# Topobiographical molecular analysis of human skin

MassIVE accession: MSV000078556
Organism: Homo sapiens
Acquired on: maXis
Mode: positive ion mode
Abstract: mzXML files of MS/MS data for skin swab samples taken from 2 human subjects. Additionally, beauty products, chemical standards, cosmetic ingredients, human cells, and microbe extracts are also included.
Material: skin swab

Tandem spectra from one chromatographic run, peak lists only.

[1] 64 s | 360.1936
[105.0336]=39.77; [106.0355]=4.35; [163.0747]=100.00; [164.0777]=16.09; [165.0887]=3.91; [170.0346]=4.57; [181.0560]=5.65; [183.1032]=4.57; [281.1158]=4.57; [285.1442]=5.00; [313.2009]=4.35

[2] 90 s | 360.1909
[97.9732]=5.39; [105.0344]=23.45; [106.0347]=8.62; [163.0756]=100.00; [164.0779]=14.82; [165.0723]=5.93; [188.0683]=5.12; [278.1167]=5.39; [295.1827]=5.12; [315.0793]=5.12; [336.1492]=5.39; [341.1622]=5.12

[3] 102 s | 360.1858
[105.0338]=19.59; [106.0361]=4.90; [146.9905]=7.20; [155.0684]=5.76; [159.1006]=5.76; [163.0746]=100.00; [163.1059]=6.92; [164.0814]=12.10; [165.0773]=6.05; [215.0637]=6.92; [249.1889]=5.76; [295.1932]=5.47; [338.1826]=6.05; [341.4044]=6.05; [349.2192]=6.63; [358.2289]=6.05

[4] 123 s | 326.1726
[99.1160]=5.90; [99.9910]=6.52; [101.0476]=8.07; [109.0970]=7.14; [116.0732]=5.90; [128.9823]=8.70; [139.0489]=5.90; [153.1284]=8.39; [156.0761]=5.59; [163.0807]=5.28; [177.1601]=5.90; [183.0036]=6.52; [197.0462]=6.21; [213.0710]=8.39; [237.1315]=6.83; [239.0123]=9.01; [239.1014]=5.90; [253.1495]=5.90; [273.1944]=8.07; [280.1693]=38.21; [281.1674]=12.11; [283.1330]=6.21; [283.3036]=6.21; [285.1743]=6.52; [285.2808]=15.83; [286.2787]=8.70; [299.1934]=5.59; [300.1253]=6.83; [304.2926]=5.90; [309.1426]=9.31; [318.1574]=6.83; [324.0400]=6.21; [326.1691]=100.00

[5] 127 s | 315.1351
[103.0542]=7.45; [105.0350]=50.59; [106.0326]=9.02; [109.1011]=7.45; [132.0077]=7.45; [133.0171]=9.02; [149.0591]=100.00; [150.0645]=16.86; [185.0508]=7.45; [185.0883]=7.84; [194.0570]=8.63; [219.1037]=8.23; [223.0833]=7.45; [227.0836]=7.45; [231.1680]=7.45; [242.1456]=7.45; [243.2298]=9.02; [263.0815]=8.23; [279.0790]=9.41; [279.6972]=9.02; [313.1994]=5.49

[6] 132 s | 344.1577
[93.0436]=5.18; [105.0345]=28.88; [119.9267]=5.18; [153.0547]=5.93; [162.9105]=5.43; [163.0750]=100.00; [164.0801]=10.86; [170.0502]=5.68; [207.0939]=5.68; [223.0865]=5.18; [235.0755]=6.17; [239.1477]=4.94; [247.1375]=6.67; [298.1251]=6.17; [314.2162]=5.68; [342.2246]=4.94

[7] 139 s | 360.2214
[105.0330]=32.10; [162.8877]=7.10; [163.0740]=100.00; [164.0788]=9.26; [165.0826]=6.17; [180.1476]=6.17; [181.0641]=5.87; [184.1353]=6.17; [202.1845]=7.71; [210.0460]=6.79; [251.1549]=5.87; [266.0898]=7.41; [307.1707]=5.87; [307.1935]=5.87; [313.0709]=7.41; [317.2079]=5.87; [325.1903]=5.87; [331.1481]=7.71; [331.2313]=6.17; [342.1364]=6.48; [343.1559]=12.66; [344.1504]=6.17; [347.2271]=11.11; [358.2444]=5.25

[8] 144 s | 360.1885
[91.0576]=7.02; [105.0340]=30.42; [119.0463]=7.60; [135.0406]=7.02; [137.1306]=6.14; [155.0685]=5.55; [163.0755]=100.00; [164.0792]=13.45; [185.1646]=5.85; [191.0743]=6.14; [200.1369]=5.85; [228.1307]=6.43; [268.0523]=5.55; [293.8931]=5.85; [313.0671]=6.43; [343.1855]=4.97; [345.1919]=5.55

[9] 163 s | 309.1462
[115.0602]=4.98; [119.0833]=4.98; [136.0732]=5.20; [155.0710]=4.53; [158.1116]=5.88; [160.0728]=4.98; [172.1021]=4.98; [181.1189]=4.53; [195.1389]=4.53; [197.1076]=4.30; [201.1311]=4.98; [210.1612]=4.30; [211.1684]=5.43; [224.1211]=5.43; [235.1333]=4.53; [246.1506]=4.30; [251.0980]=5.20; [263.1591]=4.75; [265.1478]=5.20; [271.2473]=4.53; [279.1490]=4.30; [283.1465]=5.65; [286.9231]=4.75; [288.1977]=6.56; [289.1335]=4.98; [291.1337]=20.59; [292.1453]=4.30; [293.1778]=4.30; [294.0091]=7.24; [307.1181]=4.07; [307.1507]=19.23; [309.1435]=100.00

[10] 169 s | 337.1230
[142.1233]=56.39; [148.0895]=53.83; [151.0979]=51.27; [169.0533]=51.27; [191.0111]=61.52; [191.1101]=61.52; [197.0546]=61.52; [218.0925]=58.99; [222.0837]=48.70; [233.0858]=61.52; [242.8332]=58.99; [243.1214]=51.27; [253.0933]=56.39; [254.9346]=53.83; [281.1392]=48.70; [289.1537]=53.83; [292.1810]=58.99; [295.0260]=48.70; [301.8928]=58.99; [313.1481]=51.27; [317.1652]=58.99; [335.1429]=46.14; [335.1820]=100.00; [335.2412]=46.14

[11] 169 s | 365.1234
[111.0141]=64.74; [118.0440]=55.90; [120.0791]=85.30; [139.0513]=67.65; [150.0121]=82.39; [160.0980]=79.44; [162.9942]=64.74; [164.0775]=64.74; [166.0804]=55.90; [170.0605]=73.55; [190.0944]=73.55; [203.1213]=64.74; [207.0280]=64.74; [217.0923]=58.85; [239.0861]=64.74; [243.1019]=100.00; [267.1514]=67.65; [283.1331]=61.80; [299.1799]=58.85; [301.1090]=58.85; [301.1557]=67.65; [315.1061]=55.90; [322.1672]=64.74; [323.1566]=61.80; [329.2376]=58.85

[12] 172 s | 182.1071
[95.0490]=1.13; [101.0966]=1.47; [106.9684]=1.47; [107.0696]=20.80; [109.0659]=1.52; [113.9793]=1.07; [119.0182]=1.47; [123.1181]=1.30; [129.1337]=1.41; [134.0490]=1.18; [139.0865]=1.13; [141.0657]=1.30; [141.9582]=1.13; [142.9637]=1.47; [145.0121]=1.13; [145.1232]=1.35; [146.1360]=1.41; [147.0774]=1.13; [154.0797]=1.24; [156.0581]=1.18; [159.0682]=1.13; [159.9667]=3.04; [160.0804]=1.24; [161.1009]=1.52; [161.9627]=1.07; [163.1324]=100.00; [164.1380]=10.26; [165.1396]=2.26; [171.0109]=1.07; [173.0608]=1.41; [175.0650]=1.69; [179.0683]=1.13; [180.0816]=1.13; [182.1060]=15.16

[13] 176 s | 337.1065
[119.0225]=4.92; [135.0800]=4.70; [139.0536]=4.47; [155.1081]=4.25; [159.1233]=4.47; [160.0577]=4.92; [160.9899]=8.06; [182.0688]=4.47; [185.1138]=4.70; [191.0826]=5.37; [193.0004]=4.47; [195.1083]=4.25; [217.0777]=4.47; [271.1999]=4.92; [282.0901]=4.25; [283.1866]=4.25; [298.1868]=4.47; [299.0561]=6.04; [301.1682]=4.03; [311.1824]=8.50; [318.1469]=4.92; [319.2970]=4.47; [335.1791]=10.52; [335.2120]=4.25; [337.1037]=100.00

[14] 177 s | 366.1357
[116.9985]=8.88; [144.9964]=11.68; [146.0591]=9.35; [165.0105]=10.29; [207.1310]=11.21; [208.2141]=8.88; [220.1145]=8.88; [236.1420]=7.94; [243.0985]=9.35; [243.1927]=9.82; [245.0723]=12.15; [272.1043]=9.35; [273.0399]=9.35; [282.0467]=9.35; [289.1233]=9.35; [305.1525]=9.82; [329.1246]=11.21; [349.1673]=15.43; [366.1379]=100.00

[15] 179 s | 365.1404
[94.0591]=3.65; [119.0877]=3.04; [121.0639]=3.20; [131.9074]=3.20; [172.1048]=3.20; [211.0327]=3.20; [217.1129]=3.20; [235.0907]=3.04; [243.0986]=7.00; [245.0663]=3.20; [261.0957]=2.89; [263.0818]=3.04; [264.1278]=4.41; [266.0930]=3.50; [279.1192]=2.89; [293.1677]=2.89; [299.1181]=3.35; [310.1680]=3.20; [317.1901]=3.04; [322.1709]=2.89; [363.1451]=3.04; [363.1744]=5.33; [363.2967]=2.89; [365.1359]=100.00

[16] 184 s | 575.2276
[117.0029]=6.53; [149.0551]=8.01; [173.0190]=6.53; [181.1149]=6.53; [193.0557]=6.53; [193.9630]=6.53; [199.0887]=4.75; [233.0826]=10.98; [234.0765]=6.82; [263.1270]=5.64; [306.1434]=5.64; [309.1683]=5.64; [317.0873]=6.82; [337.0954]=8.01; [363.0428]=11.27; [365.1360]=100.00; [366.1385]=31.76; [367.1406]=4.75; [381.0427]=4.45; [399.1242]=7.12; [407.2371]=6.53; [463.2349]=6.23; [466.2397]=5.94; [481.1700]=8.61; [532.3064]=5.64; [533.3483]=6.82; [540.2356]=6.53; [572.1152]=5.64

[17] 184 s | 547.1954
[110.0691]=6.77; [181.0587]=5.96; [181.0855]=5.69; [191.0634]=5.15; [211.8885]=5.42; [230.1414]=5.96; [233.0822]=10.03; [234.0777]=11.65; [249.0542]=5.42; [257.1172]=5.69; [269.0985]=5.42; [279.1424]=5.69; [279.9502]=6.23; [281.0425]=7.04; [282.0869]=5.15; [283.1632]=5.15; [301.0297]=5.69; [311.1957]=4.34; [321.1438]=5.15; [328.0434]=6.23; [333.8637]=5.69; [336.1820]=5.96; [337.1046]=100.00; [337.1671]=8.67; [338.1098]=27.64; [339.1092]=3.79; [356.1013]=5.42; [365.1161]=6.51; [470.9832]=6.51; [507.3914]=5.42; [508.9737]=6.77; [513.4966]=6.51; [523.9896]=5.96; [526.9950]=6.51; [545.3128]=5.96

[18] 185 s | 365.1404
[105.0338]=3.82; [107.0527]=2.69; [108.9953]=2.97; [120.0857]=2.69; [133.0998]=3.25; [167.0710]=2.97; [173.0111]=2.69; [243.1036]=3.39; [247.0749]=3.11; [268.0817]=3.39; [271.1304]=2.83; [279.9169]=2.69; [288.7009]=3.25; [297.1844]=2.12; [301.1436]=2.69; [302.1209]=2.97; [319.1585]=3.11; [320.1148]=3.25; [321.2008]=2.83; [325.1758]=2.97; [326.2272]=3.54; [330.1717]=3.11; [331.1805]=3.25; [344.2396]=3.39; [363.2284]=3.25; [363.2815]=3.11; [365.1350]=100.00

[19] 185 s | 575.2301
[149.0542]=4.71; [188.0711]=6.45; [207.0738]=4.96; [223.0389]=4.71; [231.0775]=4.71; [233.0770]=5.21; [234.0887]=4.71; [245.0662]=5.95; [245.1534]=5.46; [251.0792]=5.95; [261.1155]=5.21; [262.0250]=6.20; [270.9806]=6.45; [285.0636]=6.45; [295.1831]=5.71; [311.1934]=4.47; [323.1602]=5.21; [332.1510]=5.21; [333.1577]=5.46; [337.1028]=9.92; [337.2182]=5.46; [339.2222]=5.21; [363.0200]=4.71; [365.1334]=100.00; [365.1924]=10.17; [366.1412]=24.56; [367.1628]=7.69; [368.1449]=6.20; [376.2351]=5.46; [381.0445]=5.95; [386.6582]=4.96; [425.1660]=5.71; [499.1169]=6.45; [537.9871]=5.95; [547.2693]=4.71; [560.0891]=5.21

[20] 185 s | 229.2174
[98.9736]=5.55; [105.0347]=16.43; [106.0347]=6.71; [111.0413]=4.40; [111.1147]=4.86; [141.9550]=4.40; [147.1184]=5.55; [149.0594]=100.00; [150.0667]=5.55; [151.1468]=6.02; [167.0640]=5.33; [178.9991]=5.09; [181.0935]=5.55; [186.9547]=4.40; [191.1458]=5.09; [191.1829]=5.79; [193.0889]=4.40; [196.1346]=4.63; [198.1475]=4.63; [205.1241]=4.86; [209.1132]=4.40; [209.1574]=4.40; [210.1214]=4.63; [211.0966]=39.11; [212.1038]=9.26; [213.0566]=4.63; [213.1059]=5.33; [216.1091]=6.48; [217.0689]=4.86; [218.0573]=4.63; [219.1451]=5.33; [227.0838]=7.18; [227.1261]=5.09; [227.1715]=5.79; [227.2037]=4.86; [229.2145]=14.82

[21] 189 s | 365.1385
[111.0518]=3.59; [119.0920]=4.41; [128.0693]=3.11; [150.9986]=5.07; [156.0779]=3.92; [173.0503]=4.57; [179.1055]=3.59; [186.8568]=3.92; [189.1196]=3.27; [190.9974]=4.57; [193.0806]=3.59; [229.0627]=3.43; [233.0828]=3.59; [243.0918]=5.72; [255.0171]=3.27; [258.0810]=3.59; [264.1245]=3.92; [267.0474]=3.27; [267.0866]=3.43; [281.2325]=3.11; [285.0636]=3.11; [289.0726]=3.92; [297.1747]=3.27; [299.1868]=3.27; [300.1885]=3.76; [305.0970]=3.27; [309.1635]=3.27; [317.1989]=2.78; [321.1508]=3.92; [321.8176]=3.27; [328.0506]=3.92; [359.2375]=3.11; [363.1326]=6.37; [363.1816]=4.90; [363.2229]=2.78; [365.1358]=100.00

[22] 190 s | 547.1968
[113.9729]=4.64; [115.9601]=3.09; [157.1056]=5.96; [163.1111]=4.64; [181.0489]=8.61; [182.0554]=5.30; [200.0301]=5.30; [200.0554]=4.42; [233.0792]=11.26; [234.0797]=4.19; [235.0914]=4.64; [293.1661]=4.64; [295.1934]=4.19; [335.2057]=5.30; [337.0637]=7.06; [337.1040]=100.00; [337.1671]=5.08; [338.1085]=21.85; [339.1104]=7.06; [344.1031]=4.64; [348.8815]=4.64; [357.0996]=2.87; [365.1409]=8.39; [365.1713]=4.19; [376.1272]=4.19; [391.6555]=4.64; [453.2154]=4.86; [462.1699]=5.52; [505.2930]=4.86; [516.7324]=4.42; [526.9866]=8.83; [544.2314]=4.19; [545.2711]=3.75

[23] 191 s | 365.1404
[121.1011]=2.53; [123.0409]=3.04; [125.0975]=3.42; [159.1133]=2.53; [197.0741]=3.04; [231.0896]=2.40; [241.0641]=2.66; [243.0996]=3.04; [244.1022]=3.80; [246.1943]=2.40; [251.1241]=5.06; [263.0399]=2.78; [267.1581]=2.53; [289.0625]=2.53; [309.1776]=3.04; [312.1742]=2.78; [317.2042]=3.29; [320.1966]=2.78; [326.2272]=2.53; [327.2372]=3.04; [328.2127]=2.91; [331.1732]=3.04; [347.0898]=2.40; [349.2232]=2.53; [363.1746]=5.95; [365.1366]=100.00

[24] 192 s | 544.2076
[110.0337]=6.71; [117.0007]=7.01; [125.0634]=6.71; [140.0473]=7.32; [147.0774]=7.32; [153.0569]=7.32; [154.0649]=10.97; [181.0480]=39.94; [182.0516]=11.58; [185.0823]=16.77; [187.9348]=7.01; [189.1470]=7.32; [233.0733]=18.60; [251.1296]=7.32; [257.1259]=6.71; [320.9193]=6.71; [325.0844]=12.50; [335.1835]=7.62; [337.1045]=100.00; [337.1635]=9.75; [343.1011]=19.81; [345.0923]=7.62; [356.1726]=6.71; [396.1781]=6.71; [439.1787]=7.01; [440.1231]=7.62; [451.2575]=8.54; [480.9955]=7.01; [489.4705]=7.32; [498.4998]=13.11; [498.9767]=7.01; [500.9710]=7.01; [507.4900]=6.71; [507.5929]=6.71; [508.0052]=8.84; [509.4941]=10.06

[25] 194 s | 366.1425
[137.0608]=50.00; [143.0683]=50.00; [147.1160]=47.49; [149.0687]=50.00; [150.0706]=59.98; [151.0392]=100.00; [165.1260]=47.49; [181.0400]=50.00; [182.1466]=52.51; [191.1074]=62.49; [191.1404]=47.49; [206.0907]=50.00; [208.1339]=54.99; [219.1127]=62.49; [230.0705]=62.49; [237.0980]=47.49; [243.0989]=77.50; [251.1294]=54.99; [252.0411]=54.99; [271.1705]=50.00; [274.0925]=47.49; [282.1904]=57.50; [289.1538]=64.97; [304.2086]=57.50; [308.1402]=47.49; [309.1663]=59.98; [314.1941]=54.99; [317.1973]=59.98; [321.1830]=57.50; [326.2093]=57.50; [331.1697]=50.00; [331.1950]=54.99; [339.2112]=50.00; [349.1861]=50.00; [350.2607]=54.99; [364.1271]=52.51

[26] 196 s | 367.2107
[109.1033]=5.33; [113.0598]=4.57; [113.0767]=4.76; [149.0954]=4.00; [150.0487]=4.95; [167.0710]=5.14; [192.1037]=3.62; [194.0294]=3.62; [211.1424]=3.81; [218.8685]=3.81; [227.1378]=3.81; [243.0936]=5.33; [251.1146]=6.67; [252.1800]=4.38; [256.1147]=4.19; [287.0714]=4.00; [293.1710]=5.33; [295.2788]=4.00; [298.1147]=4.00; [303.1829]=4.38; [309.1602]=5.52; [318.1895]=3.62; [324.2406]=4.00; [326.2021]=4.76; [328.2199]=4.57; [331.1597]=4.38; [341.0962]=3.81; [365.1351]=100.00; [365.1843]=7.43; [367.2079]=19.62

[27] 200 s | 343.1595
[77.0441]=7.04; [91.0520]=8.80; [99.0805]=7.04; [105.0332]=52.10; [106.0371]=6.69; [123.0894]=7.75; [140.0755]=7.04; [141.1129]=9.86; [149.0590]=7.04; [163.0743]=100.00; [164.0755]=13.02; [165.0826]=7.75; [167.0839]=8.45; [167.1044]=9.51; [179.0789]=6.69; [183.0979]=7.04; [188.1147]=10.21; [221.1483]=7.75; [224.1360]=6.69; [231.1772]=7.39; [240.1080]=7.04; [243.0905]=9.16; [247.0812]=9.16; [251.1020]=7.04; [272.0389]=9.86; [276.2629]=8.80; [285.2684]=7.04; [286.0717]=8.10; [301.0367]=7.39; [308.1192]=6.69; [309.1462]=7.04; [311.2299]=7.75; [313.1995]=5.98; [317.2042]=5.28; [324.1690]=8.10

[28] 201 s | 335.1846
[123.0431]=28.37; [130.0628]=31.08; [149.0592]=90.53; [150.0593]=71.63; [156.0879]=25.68; [176.0688]=32.42; [187.0499]=25.68; [207.9675]=27.03; [268.0850]=35.13; [272.0782]=31.08; [277.1195]=27.03; [291.0334]=29.74; [295.1866]=25.68; [303.1552]=33.79; [311.0545]=31.08; [318.1895]=32.42; [331.2058]=29.74; [333.1781]=24.33; [335.1834]=100.00

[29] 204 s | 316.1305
[105.0337]=16.15; [106.0367]=7.37; [107.0489]=11.05; [121.1032]=5.95; [127.0363]=5.67; [149.0128]=6.23; [149.0587]=100.00; [149.1318]=5.38; [150.0613]=13.60; [158.9979]=5.67; [175.0676]=6.23; [175.0966]=7.93; [192.0072]=6.52; [221.0773]=5.38; [223.1071]=5.38; [232.0790]=5.67; [233.1191]=6.23; [261.0634]=5.67; [266.1415]=5.67; [270.1628]=5.95; [280.2363]=5.38; [281.1725]=7.65; [283.1598]=5.38; [283.2033]=5.67; [295.7368]=6.23; [297.1644]=5.95; [297.2775]=5.95; [299.1855]=4.82; [314.1653]=6.23

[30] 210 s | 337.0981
[107.0486]=5.13; [110.0707]=4.93; [170.1591]=3.75; [176.0768]=5.33; [199.0302]=5.72; [209.0816]=3.75; [222.0795]=14.99; [226.1978]=5.13; [257.0775]=4.34; [259.1650]=4.93; [271.1672]=3.75; [275.1635]=4.73; [287.1893]=3.95; [290.1708]=3.16; [293.0110]=4.14; [315.1747]=3.75; [317.1157]=4.73; [319.1754]=5.33; [331.2348]=4.34; [335.1760]=3.95; [335.2639]=5.13; [335.3368]=4.54; [337.1029]=100.00

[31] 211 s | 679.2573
[107.0816]=6.29; [133.0655]=8.29; [133.1045]=6.29; [185.0971]=7.71; [223.1282]=6.85; [231.0656]=6.29; [234.1345]=6.57; [237.1491]=6.85; [247.1626]=6.57; [256.1363]=6.85; [322.0176]=6.85; [325.8613]=7.43; [335.1841]=8.00; [337.1055]=39.99; [338.1022]=17.14; [352.2025]=6.29; [365.1357]=100.00; [366.1395]=30.57; [367.1446]=8.29; [410.2283]=6.29; [421.1783]=6.29; [425.1787]=6.85; [426.2782]=6.57; [429.2681]=7.14; [441.0145]=8.00; [454.0839]=7.14; [462.6961]=8.00; [502.2941]=6.57; [506.9709]=7.43; [528.6522]=7.14; [566.9764]=7.14; [574.2484]=6.85; [582.6364]=7.14; [600.9397]=7.43; [631.7409]=7.14; [669.3994]=6.57

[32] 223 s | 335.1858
[91.0539]=19.86; [111.0434]=18.44; [114.0791]=13.48; [125.0940]=13.48; [131.0501]=13.48; [134.0743]=17.72; [135.0777]=15.60; [141.0562]=14.18; [149.0582]=48.22; [150.0614]=13.48; [159.1006]=17.02; [189.1224]=17.02; [197.0100]=14.18; [211.2002]=16.31; [222.0779]=14.18; [293.1779]=13.48; [296.8972]=15.60; [307.0905]=14.89; [313.0427]=14.18; [314.1342]=17.02; [331.2131]=16.31; [333.1629]=15.60; [335.1814]=100.00

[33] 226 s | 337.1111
[99.0805]=15.58; [103.9180]=19.67; [105.0392]=16.40; [109.0784]=18.85; [111.0392]=15.58; [130.0615]=15.58; [134.0743]=16.40; [142.0925]=18.04; [143.1469]=26.23; [151.0735]=15.58; [163.0704]=20.50; [167.0968]=16.40; [172.0396]=17.21; [179.0017]=18.04; [183.1140]=19.67; [219.0863]=17.21; [229.0959]=23.77; [239.9663]=15.58; [266.0152]=15.58; [267.0356]=19.67; [279.1590]=16.40; [282.7017]=17.21; [290.1712]=13.11; [295.0279]=15.58; [297.1954]=16.40; [303.1137]=18.85; [303.1604]=15.58; [307.1706]=18.04; [308.1646]=17.21; [311.1879]=16.40; [318.1328]=20.50; [318.2392]=15.58; [320.2394]=17.21; [331.6656]=15.58; [335.1846]=100.00; [335.2592]=13.11

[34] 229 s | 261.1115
[105.0705]=4.71; [127.0745]=11.99; [134.9968]=3.73; [135.1124]=5.50; [151.0833]=3.93; [160.0855]=4.32; [173.0530]=4.13; [207.0968]=3.73; [219.0797]=3.34; [227.1591]=3.54; [231.1803]=4.13; [244.1178]=3.73; [245.0663]=3.73; [247.0969]=5.30; [258.1418]=5.11; [261.1097]=100.00

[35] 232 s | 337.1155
[105.0623]=36.12; [107.0486]=33.35; [149.0978]=31.95; [153.0891]=36.12; [155.1082]=31.95; [165.0672]=26.40; [176.0717]=36.12; [181.0801]=31.95; [181.1550]=33.35; [206.0679]=31.95; [211.0817]=34.72; [229.0296]=33.35; [235.9909]=38.90; [241.1011]=29.17; [254.1890]=30.55; [256.2683]=27.78; [257.1682]=27.78; [264.1084]=27.78; [267.0247]=38.90; [277.2188]=29.17; [278.1864]=29.17; [279.2287]=27.78; [285.0367]=30.55; [295.1490]=33.35; [296.0412]=26.40; [312.1918]=26.40; [325.6887]=33.35; [333.1700]=31.95; [335.1814]=100.00; [335.2151]=54.15

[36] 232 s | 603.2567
[119.0486]=6.87; [152.0796]=5.97; [154.0550]=7.46; [155.0883]=6.27; [167.0864]=7.76; [204.1513]=5.97; [221.0419]=6.27; [221.0626]=6.57; [256.1456]=6.27; [261.1072]=20.59; [262.1183]=8.36; [267.0442]=6.27; [275.1865]=5.97; [293.1029]=7.76; [293.1778]=8.36; [332.1256]=7.46; [344.2027]=6.87; [356.1201]=6.57; [365.1339]=100.00; [366.1409]=23.88; [367.1403]=7.76; [371.1021]=6.27; [390.0987]=8.65; [401.7144]=7.46; [432.1729]=7.17; [488.2267]=6.57; [490.8796]=8.65; [508.2651]=6.27; [511.0977]=6.57; [524.1762]=7.17; [530.1478]=6.27; [542.3728]=6.57; [565.9584]=6.87; [568.2834]=8.06; [593.5335]=6.27; [600.3544]=6.27

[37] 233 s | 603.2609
[133.0654]=6.82; [149.0518]=6.82; [163.0755]=6.82; [169.0818]=7.46; [178.9991]=6.17; [192.0183]=7.14; [207.1426]=7.14; [209.1219]=6.17; [213.9806]=7.46; [222.9944]=6.17; [245.1534]=7.46; [255.0680]=9.74; [261.1118]=20.46; [270.1499]=6.49; [285.1006]=7.79; [287.1253]=6.49; [321.2080]=7.14; [337.1015]=13.31; [362.1266]=7.46; [364.2183]=7.14; [365.1362]=100.00; [366.1385]=29.86; [367.1405]=7.46; [375.2061]=7.79; [379.1451]=8.12; [379.1954]=6.49; [401.6588]=8.76; [404.1773]=6.17; [450.3162]=7.79; [476.2583]=6.17; [487.2515]=6.82; [518.5375]=8.44; [541.5212]=7.46; [570.4946]=6.82; [580.4160]=6.17; [600.5641]=6.82

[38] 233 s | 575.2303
[107.0466]=9.65; [113.0598]=9.27; [135.0754]=8.11; [151.0784]=8.88; [178.9991]=8.50; [179.1561]=9.65; [197.0100]=8.11; [215.8958]=8.50; [218.0809]=13.12; [221.0376]=10.42; [223.0805]=8.11; [230.2048]=9.65; [237.0888]=10.04; [247.0906]=8.11; [261.1085]=36.30; [263.1077]=9.27; [270.1924]=8.88; [293.1541]=8.11; [293.1779]=8.50; [303.1933]=8.50; [319.0982]=10.42; [324.9428]=8.50; [335.1929]=8.88; [337.1065]=100.00; [338.1112]=10.42; [352.1389]=8.11; [357.2242]=8.11; [363.1110]=8.11; [365.1254]=20.85; [366.1383]=8.50; [379.1373]=9.27; [380.7341]=8.11; [387.0572]=8.88; [441.0142]=9.65; [496.9427]=8.88; [560.2587]=8.50

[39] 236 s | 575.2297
[138.0799]=3.65; [197.0158]=3.04; [215.0347]=3.35; [221.1365]=3.35; [233.0628]=3.96; [257.1044]=4.41; [261.1082]=23.90; [262.1133]=7.61; [278.0935]=3.35; [279.1091]=4.41; [293.0824]=4.72; [295.0874]=4.72; [311.0764]=3.04; [334.1761]=3.04; [336.1819]=3.20; [337.1030]=100.00; [338.1125]=17.81; [339.2587]=3.65; [340.0724]=7.00; [341.0821]=4.57; [353.1282]=3.50; [358.0751]=6.39; [362.0848]=3.04; [365.1486]=3.65; [372.1847]=3.65; [384.0780]=4.26; [400.2451]=3.20; [431.9455]=3.81; [456.1790]=3.65; [502.3382]=4.72; [515.3320]=3.50; [531.3158]=3.20; [540.3588]=3.50; [541.2480]=3.20; [559.2751]=3.20; [568.8096]=3.50

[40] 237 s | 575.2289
[93.0666]=4.14; [114.0132]=3.76; [121.1011]=3.95; [130.9044]=3.76; [133.1067]=4.32; [174.0195]=5.08; [191.0771]=3.57; [204.0718]=3.76; [228.1788]=4.32; [249.0578]=4.89; [261.1087]=39.09; [262.1144]=20.12; [265.1111]=5.45; [267.0767]=3.76; [313.0989]=4.32; [335.1474]=3.57; [336.1638]=4.89; [337.1044]=100.00; [337.2182]=4.32; [338.1020]=17.10; [339.1063]=4.14; [339.1782]=6.58; [340.0675]=10.53; [358.0766]=10.90; [366.1295]=3.95; [374.1053]=4.51; [400.1849]=4.70; [411.1507]=4.70; [454.1302]=3.95; [454.2912]=4.51; [495.3968]=4.70; [507.0600]=3.95; [532.3103]=3.95; [537.3370]=4.70; [539.1407]=3.95; [568.8192]=4.89
